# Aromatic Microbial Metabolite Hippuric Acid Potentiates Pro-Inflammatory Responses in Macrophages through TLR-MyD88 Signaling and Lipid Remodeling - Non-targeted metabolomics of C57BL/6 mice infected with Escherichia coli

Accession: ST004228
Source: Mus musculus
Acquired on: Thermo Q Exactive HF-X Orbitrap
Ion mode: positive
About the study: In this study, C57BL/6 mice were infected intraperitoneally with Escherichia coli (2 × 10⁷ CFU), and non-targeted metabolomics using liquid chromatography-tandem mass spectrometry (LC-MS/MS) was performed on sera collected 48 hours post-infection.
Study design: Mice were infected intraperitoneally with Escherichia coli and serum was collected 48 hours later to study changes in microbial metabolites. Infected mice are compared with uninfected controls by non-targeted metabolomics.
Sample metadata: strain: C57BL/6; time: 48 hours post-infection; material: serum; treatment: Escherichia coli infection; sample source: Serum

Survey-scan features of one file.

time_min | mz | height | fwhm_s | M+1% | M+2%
17.21 | 152.1286 | 2.0e6 | 10 | - | -
17.21 | 190.1080 | 1.3e6 | 24 | - | -
17.23 | 135.1020 | 6.3e6 | 8 | - | -
17.23 | 572.8642 | 6.7e5 | 77 | - | -
17.27 | 217.1076 | 1.8e6 | 43 | - | -
17.29 | 59.0608 | 1.8e6 | 8 | - | -
17.31 | 122.0816 | 6.7e6 | 15 | - | -
17.31 | 239.1396 | 4.1e6 | 33 | - | -
17.31 | 173.0814 | 5.6e5 | 39 | - | -
17.33 | 195.1234 | 5.4e5 | 38 | 12 | -
17.34 | 152.1286 | 2.1e6 | 8 | - | -
17.34 | 104.1074 | 2.9e5 | 8 | - | -
17.36 | 172.1337 | 2.2e6 | 34 | - | -
17.36 | 176.9746 | 5.5e5 | 7 | - | -
17.40 | 123.0849 | 2.8e5 | 170 | - | -
17.42 | 59.0608 | 1.7e6 | 5 | - | -
17.46 | 199.9877 | 3.2e5 | 144 | - | -
17.48 | 102.0553 | 2.7e5 | 189 | - | -
17.48 | 239.1066 | 2.7e5 | 133 | - | -
17.50 | 122.0815 | 6.4e6 | 14 | - | -
17.50 | 212.0895 | 5.7e5 | 32 | - | -
17.50 | 176.9672 | 3.1e5 | 24 | - | -
17.53 | 374.9179 | 2.7e6 | 132 | - | -
17.53 | 217.9984 | 1.4e6 | 149 | - | -
17.61 | 210.0802 | 2.8e5 | 138 | - | -
17.65 | 149.0238 | 5.2e6 | 5 | - | -
17.65 | 114.0917 | 3.7e6 | 25 | - | -
17.65 | 59.0607 | 1.9e6 | 15 | - | -
17.65 | 61.0400 | 1.7e6 | 10 | - | -
17.72 | 550.8823 | 7.9e5 | 125 | - | -
17.74 | 149.0238 | 5.2e6 | 5 | - | -
17.74 | 239.1396 | 4.1e6 | 5 | - | -
17.76 | 122.0816 | 6.4e6 | 24 | - | -
17.76 | 212.0898 | 5.5e5 | 18 | - | -
17.78 | 239.9677 | 4.3e5 | 139 | - | -
17.80 | 152.1286 | 2.3e6 | 9 | - | -
17.80 | 396.8880 | 3.6e5 | 132 | - | -
17.82 | 59.0607 | 1.7e6 | 8 | - | -
17.82 | 164.0673 | 3.7e5 | 159 | - | -
17.88 | 157.9890 | 3.8e5 | 156 | - | -
17.88 | 315.9425 | 3.0e5 | 138 | - | -
17.89 | 215.0947 | 3.1e5 | 69 | - | -
17.95 | 88.0760 | 4.5e6 | 19 | - | -
17.95 | 152.1286 | 2.2e6 | 6 | - | -
17.95 | 172.1337 | 2.1e6 | 31 | - | -
17.95 | 61.0400 | 1.6e6 | 10 | - | -
17.95 | 195.1234 | 5.1e5 | 11 | - | -
17.95 | 115.9645 | 3.0e5 | 152 | - | -
17.97 | 149.0238 | 5.3e6 | 43 | - | -
17.99 | 178.9760 | 4.8e5 | 140 | - | -
18.03 | 114.0917 | 3.7e6 | 41 | - | -
18.03 | 152.1286 | 2.3e6 | 11 | - | -
18.07 | 212.0898 | 6.9e5 | 26 | - | -
18.08 | 195.1233 | 4.5e5 | 22 | - | -
18.10 | 122.0815 | 6.3e6 | 14 | - | -
18.10 | 217.1076 | 1.8e6 | 25 | - | -
18.10 | 222.1130 | 2.9e5 | 190 | - | -
18.12 | 118.0866 | 5.5e6 | 18 | - | -
18.12 | 172.1337 | 1.9e6 | 6 | - | -
18.14 | 88.0760 | 4.4e6 | 10 | - | -
18.18 | 212.1004 | 6.5e5 | 42 | - | -
18.20 | 176.9674 | 3.3e5 | 36 | - | -
18.22 | 59.0607 | 1.8e6 | 9 | - | -
18.22 | 195.0018 | 2.6e5 | 141 | - | -
18.24 | 61.0400 | 1.7e6 | 14 | - | -
18.24 | 212.0897 | 7.0e5 | 10 | - | -
18.24 | 215.0947 | 3.2e5 | 58 | - | -
18.29 | 122.0815 | 6.0e6 | 7 | - | -
18.29 | 88.0760 | 4.5e6 | 11 | - | -
18.29 | 172.1337 | 1.9e6 | 17 | - | -
18.31 | 118.0866 | 5.1e6 | 14 | - | -
18.33 | 398.8761 | 3.4e5 | 125 | - | -
18.35 | 394.8922 | 3.6e5 | 95 | - | -
18.37 | 254.9491 | 3.2e5 | 127 | - | -
18.39 | 176.9673 | 3.6e5 | 33 | - | -
18.41 | 114.0917 | 3.6e6 | 17 | - | -
18.45 | 213.0928 | 2.9e5 | 129 | - | -
18.46 | 152.1286 | 2.0e6 | 5 | - | -
18.46 | 158.9611 | 7.7e5 | 118 | - | -
18.46 | 257.9783 | 4.3e5 | 136 | - | -
18.46 | 119.0900 | 3.1e5 | 174 | - | -
18.50 | 214.0914 | 3.7e6 | 128 | - | -
18.50 | 172.1336 | 1.7e6 | 5 | - | -
18.52 | 213.0990 | 6.6e6 | 144 | - | -
18.52 | 122.0816 | 6.4e6 | 24 | - | -
18.52 | 135.1020 | 6.1e6 | 9 | - | -
18.52 | 118.0866 | 5.6e6 | 27 | - | -
18.52 | 171.1133 | 5.0e6 | 72 | - | -
18.52 | 88.0760 | 4.6e6 | 15 | - | -
18.52 | 239.1396 | 4.5e6 | 48 | - | -
18.52 | 59.0607 | 1.9e6 | 17 | - | -
18.52 | 61.0400 | 1.8e6 | 19 | - | -
18.52 | 53.0231 | 8.0e5 | 72 | - | -
18.52 | 212.0895 | 6.8e5 | 17 | - | -
18.52 | 144.0660 | 2.9e5 | 272 | - | -
18.60 | 212.0901 | 6.8e5 | 27 | - | -
18.60 | 195.1233 | 4.0e5 | 13 | - | -
18.60 | 196.0809 | 3.6e5 | 155 | - | -
18.62 | 123.0407 | 1.3e6 | 156 | - | -
18.62 | 550.8696 | 3.7e5 | 83 | - | -
18.63 | 393.9207 | 2.7e5 | 74 | - | -
18.65 | 149.0238 | 5.2e6 | 22 | - | -
18.65 | 152.1286 | 2.2e6 | 22 | - | -
18.65 | 158.9611 | 8.0e5 | 5 | - | -
18.65 | 552.8458 | 3.8e5 | 92 | - | -
18.69 | 214.0997 | 6.6e5 | 132 | - | -
18.69 | 196.0026 | 2.8e5 | 141 | - | -
18.71 | 158.9612 | 7.7e5 | 8 | - | -
18.73 | 88.0760 | 4.2e6 | 11 | - | -
18.73 | 235.9670 | 1.7e6 | 115 | - | -
18.73 | 528.9004 | 1.1e6 | 100 | - | -
18.73 | 176.9671 | 3.5e5 | 17 | - | -
18.75 | 59.0608 | 1.6e6 | 14 | - | -
18.75 | 259.9670 | 7.7e5 | 123 | - | -
18.75 | 374.9057 | 3.5e5 | 112 | - | -
18.77 | 213.0955 | 5.4e5 | 123 | - | -
18.79 | 122.0816 | 6.0e6 | 11 | - | -
18.79 | 195.1234 | 3.9e5 | 15 | 12 | -
18.81 | 53.0235 | 7.7e5 | 79 | - | -
18.81 | 176.9763 | 3.7e5 | 118 | - | -
18.82 | 239.1397 | 4.8e6 | 52 | - | -
18.82 | 280.9944 | 1.1e6 | 141 | - | -
18.86 | 88.0760 | 4.1e6 | 9 | - | -
18.86 | 158.9612 | 7.4e5 | 9 | - | -
18.86 | 376.8940 | 6.5e5 | 80 | - | -
18.86 | 552.8583 | 4.4e5 | 72 | - | -
18.86 | 176.9677 | 3.4e5 | 19 | - | -
18.86 | 369.9625 | 3.0e5 | 105 | - | -
18.88 | 212.0898 | 6.7e5 | 17 | - | -
18.90 | 212.0909 | 5.3e5 | 9 | - | -
18.90 | 212.1032 | 4.2e5 | 31 | - | -
18.94 | 119.0400 | 9.3e5 | 80 | - | -
18.96 | 156.9911 | 8.8e5 | 165 | - | -
18.98 | 143.0400 | 5.7e5 | 113 | - | -
19.01 | 158.9866 | 3.2e5 | 165 | - | -
19.03 | 122.0816 | 6.5e6 | 32 | - | -
19.03 | 171.1134 | 4.7e6 | 30 | - | -
19.09 | 172.1337 | 6.6e6 | 7 | - | -
19.15 | 161.0966 | 5.8e5 | 21 | - | -
19.15 | 234.1859 | 5.7e5 | 18 | 13 | -
19.15 | 298.9131 | 3.0e5 | 29 | - | -
19.17 | 276.1965 | 5.5e6 | 18 | 16 | -
19.17 | 294.2435 | 6.1e5 | 15 | 19 | -
19.17 | 95.0859 | 6.0e5 | 28 | - | -
19.17 | 107.0495 | 5.6e5 | 29 | - | -
19.17 | 209.1907 | 4.7e5 | 20 | - | -
19.17 | 296.2591 | 4.6e5 | 15 | 22 | -
19.17 | 212.1650 | 3.9e5 | 16 | - | -
19.17 | 278.2122 | 3.7e5 | 14 | - | -
19.17 | 127.1122 | 3.5e5 | 42 | - | -
19.19 | 279.1598 | 5.3e6 | 16 | 16 | -
19.19 | 228.1965 | 2.2e6 | 17 | 15 | -
19.19 | 278.2485 | 1.0e6 | 14 | 23 | -
19.19 | 298.2747 | 4.8e5 | 13 | 17 | -
19.19 | 166.0868 | 3.5e5 | 14 | - | -
19.19 | 270.2798 | 3.5e5 | 15 | - | -
19.19 | 200.1651 | 3.5e5 | 18 | - | -
19.19 | 222.1495 | 3.3e5 | 15 | - | -
19.19 | 191.1800 | 3.2e5 | 22 | - | -
19.21 | 280.2642 | 6.1e6 | 15 | 16 | 2
19.21 | 91.0546 | 2.3e6 | 311 | - | -
19.21 | 155.1072 | 1.0e6 | 30 | 10 | -
19.21 | 263.2376 | 8.2e5 | 15 | 21 | -
19.23 | 109.1016 | 3.0e6 | 29 | 9 | -
19.23 | 59.0608 | 1.4e6 | 43 | - | -
19.23 | 168.1388 | 6.9e5 | 16 | 13 | -
19.23 | 276.9312 | 5.1e5 | 30 | - | -
19.23 | 242.9178 | 5.0e5 | 23 | - | -
19.23 | 297.2908 | 3.0e5 | 14 | - | -
19.25 | 194.0852 | 5.7e6 | 12 | - | -
19.25 | 220.1338 | 4.2e5 | 17 | - | -
19.25 | 173.1178 | 2.7e5 | 25 | - | -
19.30 | 282.2798 | 2.9e6 | 15 | 16 | -
19.30 | 419.3166 | 2.7e6 | 16 | 27 | -
19.30 | 256.2641 | 1.4e6 | 16 | 16 | -
19.30 | 194.1181 | 1.1e6 | 194 | - | -
19.30 | 228.2329 | 8.9e5 | 16 | 15 | -
19.30 | 200.2015 | 5.6e5 | 15 | - | -
19.30 | 327.0788 | 3.2e5 | 16 | - | -
19.30 | 383.1415 | 3.2e5 | 15 | - | -
19.30 | 284.2954 | 2.9e5 | 16 | - | -
19.32 | 88.0760 | 5.4e6 | 29 | - | -
19.32 | 337.2606 | 8.6e5 | 17 | 22 | -
19.32 | 219.0482 | 3.5e5 | 18 | - | -
19.32 | 236.0746 | 2.9e5 | 16 | - | -
19.34 | 64.0161 | 8.5e5 | 136 | - | -
19.38 | 128.9539 | 1.5e6 | 106 | - | -
19.38 | 122.0968 | 6.4e5 | 20 | - | -
19.38 | 62.9821 | 2.8e5 | 116 | - | -
19.40 | 532.4408 | 3.1e5 | 22 | 36 | -
19.42 | 135.1020 | 6.7e6 | 61 | - | -
19.44 | 88.0760 | 5.3e6 | 12 | - | -
19.46 | 114.0918 | 4.2e6 | 38 | - | -
19.46 | 61.0400 | 1.7e6 | 44 | - | -
19.48 | 239.1397 | 3.8e6 | 12 | - | -
19.53 | 88.0760 | 4.8e6 | 6 | - | -
19.53 | 194.0852 | 3.8e6 | 13 | - | -
19.57 | 135.1020 | 6.6e6 | 5 | - | -
19.61 | 88.0760 | 4.7e6 | 6 | - | -
19.63 | 61.0400 | 1.5e6 | 66 | - | -
19.63 | 85.0512 | 3.4e5 | 83 | - | -
19.65 | 194.0852 | 3.5e6 | 15 | - | -
19.65 | 263.0822 | 7.0e5 | 16 | 18 | -
19.67 | 202.1808 | 1.4e6 | 49 | - | -
19.73 | 135.1020 | 6.8e6 | 13 | - | -
19.75 | 152.1286 | 2.5e6 | 57 | - | -
19.77 | 88.0760 | 4.6e6 | 14 | - | -
19.77 | 151.0970 | 2.2e6 | 28 | - | -
19.79 | 171.1134 | 3.1e6 | 10 | - | -
19.84 | 239.1397 | 4.1e6 | 21 | - | -
19.84 | 151.0970 | 2.5e6 | 9 | - | -
19.90 | 194.0852 | 2.9e6 | 22 | - | -
19.92 | 171.1134 | 2.8e6 | 5 | - | -
19.94 | 114.0918 | 4.5e6 | 5 | - | -
19.96 | 135.1020 | 6.5e6 | 13 | - | -
19.96 | 88.0760 | 4.4e6 | 21 | - | -
20.00 | 151.0970 | 3.4e6 | 5 | - | -
20.04 | 171.1134 | 2.7e6 | 12 | - | -
20.04 | 152.1286 | 2.2e6 | 13 | - | -
20.06 | 104.0710 | 6.2e6 | 31 | - | -
20.08 | 172.1337 | 2.5e6 | 7 | - | -
20.17 | 326.3788 | 1.2e6 | 22 | 23 | -
20.19 | 168.1236 | 2.5e6 | 33 | - | -
20.21 | 135.1020 | 6.2e6 | 13 | - | -
20.21 | 152.1286 | 2.1e6 | 21 | - | -
20.23 | 114.0918 | 4.5e6 | 19 | - | -
20.27 | 172.1337 | 2.4e6 | 34 | - | -
20.27 | 194.0852 | 2.3e6 | 24 | - | -
20.33 | 151.0970 | 6.0e6 | 7 | - | -
20.33 | 168.1236 | 3.7e6 | 14 | - | -
20.37 | 135.1020 | 6.0e6 | 5 | - | -
20.37 | 88.0760 | 3.4e6 | 8 | - | -
20.41 | 239.1397 | 4.8e6 | 28 | - | -
20.46 | 135.1020 | 6.3e6 | 3 | - | -
20.48 | 114.0918 | 4.6e6 | 16 | - | -
20.50 | 332.3318 | 3.4e5 | 38 | 25 | -
20.54 | 104.0710 | 4.6e6 | 7 | - | -
20.56 | 151.0970 | 5.0e6 | 15 | - | -
20.58 | 114.0918 | 4.5e6 | 9 | - | -
20.62 | 152.1286 | 2.1e6 | 13 | - | -
20.66 | 130.1595 | 1.8e6 | 86 | - | -
20.70 | 135.1020 | 6.1e6 | 20 | - | -
20.77 | 114.0918 | 4.6e6 | 14 | - | -
20.77 | 152.1286 | 2.0e6 | 8 | - | -
20.79 | 171.1134 | 2.5e6 | 7 | - | -
20.81 | 168.1236 | 3.7e6 | 22 | - | -
20.81 | 88.0760 | 3.3e6 | 19 | - | -
20.83 | 239.1397 | 6.0e6 | 26 | - | -
20.83 | 151.0970 | 5.7e6 | 8 | - | -
20.85 | 114.0918 | 4.3e6 | 8 | - | -
20.93 | 104.0710 | 4.7e6 | 5 | - | -
20.97 | 104.0710 | 5.2e6 | 6 | - | -
20.99 | 114.0918 | 4.6e6 | 10 | - | -
20.99 | 172.1337 | 2.2e6 | 19 | - | -
20.99 | 152.1286 | 2.1e6 | 109 | - | -
20.99 | 194.0852 | 1.7e6 | 14 | - | -
21.06 | 151.0970 | 6.1e6 | 9 | - | -
21.08 | 135.1020 | 6.0e6 | 16 | - | -
21.08 | 171.1133 | 2.6e6 | 17 | - | -
21.12 | 114.0917 | 4.6e6 | 10 | - | -
21.12 | 168.1236 | 3.8e6 | 19 | - | -
21.20 | 172.1337 | 2.2e6 | 10 | - | -
21.22 | 151.0969 | 6.1e6 | 7 | - | -
21.26 | 171.1133 | 2.8e6 | 10 | - | -
21.28 | 168.1236 | 4.1e6 | 10 | - | -
21.31 | 279.1598 | 2.5e6 | 86 | - | -
21.31 | 141.1139 | 1.9e6 | 29 | - | -
21.35 | 195.1233 | 4.9e6 | 86 | - | -
21.37 | 104.0710 | 5.3e6 | 9 | - | -
21.37 | 88.0760 | 3.8e6 | 25 | - | -
21.39 | 171.1133 | 3.0e6 | 7 | - | -
21.41 | 151.0970 | 6.5e6 | 12 | - | -
21.45 | 141.1139 | 2.3e6 | 8 | - | -
21.51 | 151.0970 | 6.7e6 | 15 | - | -
21.51 | 88.0760 | 4.6e6 | 9 | - | -
21.53 | 194.0852 | 1.9e6 | 23 | - | -
21.55 | 195.1233 | 5.0e6 | 14 | - | -
21.58 | 135.1020 | 6.0e6 | 21 | - | -
21.58 | 104.0710 | 5.6e6 | 6 | - | -
21.60 | 172.1337 | 2.2e6 | 14 | - | -
21.60 | 194.0852 | 1.9e6 | 5 | - | -
21.64 | 114.0917 | 4.8e6 | 24 | - | -
21.64 | 168.1236 | 4.5e6 | 22 | - | -
21.64 | 171.1133 | 3.7e6 | 16 | - | -
21.68 | 141.1139 | 3.1e6 | 14 | - | -
21.80 | 114.0918 | 5.1e6 | 5 | - | -
21.85 | 194.0852 | 2.1e6 | 17 | - | -
21.87 | 104.0710 | 6.4e6 | 5 | - | -
21.87 | 114.0918 | 4.9e6 | 6 | - | -
21.87 | 168.1236 | 4.5e6 | 16 | - | -
21.87 | 171.1133 | 4.0e6 | 13 | - | -
21.87 | 141.1139 | 3.5e6 | 12 | - | -
21.91 | 114.0918 | 4.9e6 | 7 | - | -
22.07 | 130.1595 | 2.8e6 | 55 | - | -
22.10 | 171.1133 | 4.0e6 | 14 | - | -
22.20 | 194.0852 | 2.5e6 | 20 | - | -
22.22 | 135.1020 | 5.7e6 | 38 | - | -
22.28 | 171.1133 | 4.3e6 | 14 | - | -
22.37 | 151.0970 | 6.6e6 | 49 | - | -
22.37 | 114.0918 | 4.8e6 | 8 | - | -
22.37 | 194.0852 | 2.7e6 | 8 | - | -
22.41 | 171.1134 | 4.5e6 | 7 | - | -
22.41 | 141.1139 | 4.1e6 | 36 | - | -
22.43 | 168.1236 | 4.4e6 | 24 | - | -
22.57 | 151.0970 | 6.3e6 | 7 | - | -
22.57 | 88.0760 | 4.3e6 | 21 | - | -
22.57 | 141.1139 | 4.1e6 | 13 | - | -
22.59 | 171.1133 | 4.3e6 | 8 | - | -
22.60 | 114.0918 | 4.8e6 | 13 | - | -
22.64 | 151.0970 | 6.7e6 | 6 | - | -
22.64 | 171.1133 | 4.6e6 | 13 | - | -
22.64 | 168.1236 | 4.5e6 | 20 | - | -
22.74 | 194.0852 | 2.9e6 | 23 | - | -
22.80 | 135.1020 | 5.6e6 | 28 | - | -
22.80 | 130.1595 | 3.9e6 | 44 | - | -
22.80 | 217.1077 | 2.5e6 | 269 | - | -
22.82 | 194.0852 | 3.0e6 | 7 | - | -
22.82 | 152.1286 | 2.0e6 | 54 | - | -
22.82 | 61.0400 | 1.6e6 | 55 | - | -
22.85 | 135.1021 | 5.4e6 | 9 | - | -
22.87 | 114.0918 | 5.0e6 | 10 | - | -
22.89 | 171.1134 | 5.1e6 | 8 | - | -
23.07 | 194.0853 | 3.5e6 | 13 | - | -
23.09 | 195.1233 | 5.4e6 | 95 | - | -
23.09 | 171.1134 | 5.2e6 | 12 | - | -
23.09 | 168.1236 | 4.8e6 | 28 | - | -
23.09 | 141.1140 | 4.3e6 | 21 | - | -
23.09 | 130.1595 | 4.3e6 | 28 | - | -
23.12 | 114.0918 | 4.9e6 | 15 | - | -
23.18 | 104.1073 | 2.4e6 | 94 | - | -
23.24 | 194.0852 | 3.4e6 | 9 | - | -
23.26 | 171.1134 | 5.2e6 | 8 | - | -
23.28 | 135.1020 | 5.5e6 | 20 | - | -
23.34 | 114.0918 | 5.1e6 | 21 | - | -
23.35 | 130.1595 | 4.6e6 | 10 | - | -
23.45 | 194.0852 | 3.8e6 | 15 | - | -
23.47 | 61.0400 | 2.0e6 | 45 | - | -
23.49 | 171.1134 | 5.6e6 | 14 | - | -
23.51 | 130.1595 | 4.8e6 | 14 | - | -
23.53 | 104.1073 | 2.5e6 | 22 | - | -
23.60 | 135.1020 | 5.3e6 | 7 | - | -
23.60 | 194.0853 | 3.6e6 | 7 | - | -
23.62 | 171.1134 | 5.7e6 | 8 | - | -
23.62 | 114.0918 | 5.1e6 | 12 | - | -
23.62 | 168.1236 | 5.0e6 | 22 | - | -
23.62 | 141.1139 | 4.6e6 | 22 | - | -
23.68 | 135.1020 | 5.3e6 | 14 | - | -
23.68 | 194.0852 | 3.8e6 | 5 | - | -
23.74 | 135.1020 | 5.3e6 | 6 | - | -
23.74 | 130.1595 | 4.9e6 | 12 | - | -
23.74 | 141.1139 | 4.5e6 | 10 | - | -
23.74 | 61.0400 | 1.9e6 | 7 | - | -
23.76 | 171.1134 | 5.8e6 | 9 | - | -
23.93 | 194.0852 | 4.3e6 | 20 | - | -
23.95 | 171.1133 | 6.2e6 | 16 | - | -
23.95 | 61.0400 | 2.0e6 | 17 | - | -
23.95 | 149.1177 | 1.3e6 | 256 | - | -
23.99 | 104.1073 | 3.1e6 | 66 | - | -
24.01 | 135.1020 | 5.0e6 | 5 | - | -
24.05 | 141.1139 | 4.6e6 | 15 | - | -
24.16 | 171.1134 | 6.1e6 | 9 | - | -
24.20 | 135.1020 | 5.2e6 | 10 | - | -
24.22 | 114.0918 | 5.1e6 | 18 | - | -
24.24 | 130.1595 | 5.8e6 | 13 | - | -
24.26 | 168.1236 | 5.2e6 | 40 | - | -
24.28 | 171.1134 | 6.6e6 | 10 | - | -
24.28 | 141.1140 | 5.0e6 | 29 | - | -
24.28 | 194.0852 | 4.7e6 | 21 | - | -
24.28 | 88.0760 | 3.2e6 | 36 | - | -
24.28 | 172.1337 | 2.0e6 | 185 | - | -
24.30 | 130.1595 | 6.2e6 | 12 | - | -
24.30 | 195.1234 | 5.6e6 | 88 | - | -
24.33 | 135.1020 | 5.2e6 | 10 | - | -
24.33 | 114.0918 | 5.0e6 | 10 | - | -
24.33 | 149.1178 | 1.3e6 | 59 | - | -
24.41 | 61.0400 | 2.1e6 | 20 | - | -
24.43 | 194.0853 | 4.6e6 | 9 | - | -
24.45 | 171.1134 | 6.2e6 | 9 | - | -
24.47 | 114.0918 | 5.0e6 | 13 | - | -
24.58 | 141.1140 | 5.0e6 | 12 | - | -
24.60 | 88.0760 | 3.2e6 | 31 | - | -
24.66 | 194.0852 | 5.0e6 | 9 | - | -
24.68 | 130.1595 | 6.7e6 | 18 | - | -
24.70 | 91.0546 | 1.7e6 | 32 | - | -
24.72 | 171.1134 | 6.5e6 | 8 | - | -
24.76 | 61.0400 | 2.1e6 | 18 | - | -
24.79 | 104.1073 | 3.4e6 | 31 | - | -
24.83 | 114.0918 | 5.1e6 | 36 | - | -
24.87 | 168.1236 | 5.0e6 | 21 | - | -
24.89 | 171.1134 | 6.6e6 | 11 | - | -
24.93 | 135.1020 | 5.3e6 | 30 | - | -
24.93 | 194.0852 | 5.1e6 | 24 | - | -
24.97 | 171.1134 | 6.7e6 | 9 | - | -
24.97 | 141.1140 | 4.7e6 | 15 | - | -
25.04 | 141.1140 | 4.7e6 | 6 | - | -
25.04 | 190.1080 | 3.1e6 | 128 | - | -
25.10 | 130.1595 | 6.5e6 | 9 | - | -
25.10 | 279.1598 | 2.9e6 | 224 | - | -
25.10 | 152.1286 | 1.8e6 | 105 | - | -
25.22 | 135.1020 | 5.3e6 | 16 | - | -
